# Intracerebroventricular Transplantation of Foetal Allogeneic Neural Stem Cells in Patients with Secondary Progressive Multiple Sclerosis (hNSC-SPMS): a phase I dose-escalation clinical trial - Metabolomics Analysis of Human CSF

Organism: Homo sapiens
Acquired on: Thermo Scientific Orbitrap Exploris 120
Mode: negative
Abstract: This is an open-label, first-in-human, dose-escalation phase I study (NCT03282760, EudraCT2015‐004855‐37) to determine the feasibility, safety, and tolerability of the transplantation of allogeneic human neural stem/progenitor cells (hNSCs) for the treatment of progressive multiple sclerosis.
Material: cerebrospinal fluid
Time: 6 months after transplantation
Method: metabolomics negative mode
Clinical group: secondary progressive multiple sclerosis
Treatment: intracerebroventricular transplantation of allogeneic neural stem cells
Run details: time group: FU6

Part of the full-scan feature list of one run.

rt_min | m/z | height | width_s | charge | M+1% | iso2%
3.74 | 858.0936 | 2.1e5 | 2 | - | - | -
3.74 | 535.4129 | 1.6e5 | 6 | - | - | -
3.74 | 66.0098 | 8.3e4 | 2 | - | - | -
3.74 | 821.1161 | 6.1e5 | 2 | 1 | 70 | 52
3.74 | 594.3759 | 1.8e5 | 4 | - | - | -
3.74 | 222.1211 | 1.1e5 | 4 | - | - | -
3.74 | 112.9550 | 1.1e5 | 4 | - | - | -
3.74 | 955.1218 | 9.7e4 | 3 | - | - | -
3.75 | 256.8463 | 1.9e5 | 5 | - | - | -
3.75 | 306.1963 | 1.6e5 | 1 | - | - | -
3.75 | 731.0666 | 1.5e5 | 3 | - | - | -
3.75 | 207.1058 | 1.2e5 | 4 | - | - | -
3.75 | 729.1781 | 1.1e5 | 4 | - | - | -
3.75 | 300.0259 | 1.0e5 | 2 | - | - | -
3.75 | 403.2886 | 9.5e4 | 3 | - | - | -
3.75 | 179.0561 | 9.1e4 | 2 | - | - | -
3.75 | 65.0145 | 7.7e5 | 2 | - | - | -
3.75 | 507.1216 | 6.8e5 | 6 | 1 | 35 | 31
3.75 | 803.1064 | 4.4e5 | 3 | 1 | 81 | 50
3.75 | 248.0799 | 3.7e5 | 3 | 2 | 39 | -
3.75 | 343.1709 | 2.8e5 | 3 | - | - | -
3.75 | 285.0832 | 2.6e5 | 4 | - | - | -
3.75 | 581.1404 | 2.1e5 | 5 | - | - | -
3.75 | 607.2026 | 1.8e5 | 2 | - | - | -
3.75 | 372.2940 | 1.6e5 | 2 | - | - | -
3.75 | 535.0986 | 1.4e5 | 1 | - | - | -
3.75 | 225.0321 | 1.1e5 | 2 | - | - | -
3.75 | 237.0984 | 1.1e5 | 4 | - | - | -
3.75 | 609.1996 | 1.1e5 | 2 | - | - | -
3.75 | 411.1695 | 1.1e5 | 3 | - | - | -
3.75 | 780.1160 | 1.1e5 | 2 | - | - | -
3.75 | 448.0640 | 9.2e4 | 4 | - | - | -
3.75 | 161.1004 | 8.8e4 | 2 | - | - | -
3.75 | 217.0717 | 8.6e4 | 2 | - | - | -
3.75 | 72.9931 | 8.5e4 | 4 | - | - | -
3.75 | 173.0456 | 8.1e4 | 3 | - | - | -
3.75 | 255.0877 | 8.0e4 | 1 | - | - | -
3.75 | 679.5473 | 6.5e4 | 2 | - | - | -
3.76 | 519.3907 | 1.1e6 | 3 | - | - | -
3.76 | 367.2618 | 7.2e5 | 4 | 1 | 21 | -
3.76 | 417.3406 | 6.7e5 | 3 | 1 | 25 | -
3.76 | 893.1559 | 6.6e5 | 5 | 1 | 76 | 65
3.76 | 645.1304 | 6.6e5 | 2 | - | - | -
3.76 | 593.1224 | 6.1e5 | 9 | 1 | 53 | -
3.76 | 341.1740 | 5.5e5 | 3 | - | - | -
3.76 | 87.0088 | 4.5e5 | 6 | - | - | -
3.76 | 510.3652 | 4.0e5 | 3 | - | - | -
3.76 | 403.3065 | 3.9e5 | 5 | 1 | 36 | -
3.76 | 647.1275 | 3.7e5 | 4 | 1 | 48 | 41
3.76 | 329.2883 | 3.3e5 | 2 | - | - | -
3.76 | 617.4823 | 2.6e5 | 3 | 1 | 51 | -
3.76 | 902.5223 | 2.5e5 | 3 | 1 | 62 | -
3.76 | 281.2486 | 2.5e5 | 5 | - | - | -
3.76 | 241.2173 | 2.2e5 | 4 | - | - | -
3.76 | 371.0659 | 2.1e5 | 3 | - | - | -
3.76 | 159.0663 | 1.7e5 | 4 | - | - | -
3.76 | 677.5497 | 1.5e5 | 6 | - | - | -
3.76 | 117.0557 | 1.3e5 | 4 | - | - | -
3.76 | 403.3249 | 1.3e5 | 3 | - | - | -
3.76 | 534.3541 | 1.3e5 | 2 | - | - | -
3.76 | 516.3910 | 1.3e5 | 2 | - | - | -
3.76 | 617.2309 | 1.3e5 | 2 | - | - | -
3.76 | 720.1500 | 1.2e5 | 2 | - | - | -
3.76 | 723.0905 | 1.2e5 | 1 | - | - | -
3.76 | 131.0350 | 1.2e5 | 5 | - | - | -
3.76 | 536.3808 | 1.1e5 | 3 | - | - | -
3.76 | 953.1228 | 1.1e5 | 2 | - | - | -
3.76 | 449.0610 | 1.0e5 | 2 | - | - | -
3.76 | 579.3577 | 1.0e5 | 3 | - | - | -
3.76 | 171.0663 | 9.9e4 | 2 | - | - | -
3.76 | 175.0612 | 9.8e4 | 2 | - | - | -
3.76 | 684.1730 | 9.1e4 | 3 | - | - | -
3.76 | 579.0701 | 8.5e4 | 3 | - | - | -
3.76 | 163.0615 | 8.2e4 | 2 | - | - | -
3.76 | 227.0149 | 7.4e4 | 2 | - | - | -
3.76 | 187.0612 | 7.4e4 | 3 | - | - | -
3.76 | 137.8919 | 7.2e4 | 2 | - | - | -
3.76 | 155.0018 | 1.4e6 | 2 | - | - | -
3.76 | 103.0401 | 1.3e6 | 3 | - | - | -
3.76 | 128.0353 | 1.1e6 | 1 | - | - | -
3.76 | 445.0847 | 6.7e5 | 5 | 1 | 34 | 23
3.76 | 473.3851 | 6.7e5 | 2 | 1 | 28 | -
3.76 | 511.3585 | 5.9e5 | 3 | - | - | -
3.76 | 593.3732 | 4.9e5 | 3 | - | - | -
3.76 | 701.5939 | 4.3e5 | 3 | 1 | 52 | -
3.76 | 425.1853 | 3.6e5 | 4 | - | - | -
3.76 | 685.1155 | 3.2e5 | 2 | 1 | 58 | 45
3.76 | 253.2173 | 3.1e5 | 4 | - | - | -
3.76 | 449.2946 | 3.0e5 | 3 | - | - | -
3.76 | 803.1607 | 2.6e5 | 2 | 1 | 49 | 34
3.76 | 393.2776 | 2.4e5 | 4 | - | - | -
3.76 | 136.8631 | 2.0e5 | 1 | - | - | -
3.76 | 134.8662 | 2.0e5 | 8 | - | - | -
3.76 | 817.1580 | 1.8e5 | 2 | 1 | 67 | 50
3.76 | 453.2710 | 1.8e5 | 3 | - | - | -
3.76 | 121.0295 | 1.7e5 | 3 | - | - | -
3.76 | 174.8872 | 1.5e5 | 2 | - | - | -
3.76 | 631.2468 | 1.4e5 | 2 | - | - | -
3.76 | 850.4907 | 1.3e5 | 3 | - | - | -
3.76 | 215.0924 | 1.2e5 | 2 | - | - | -
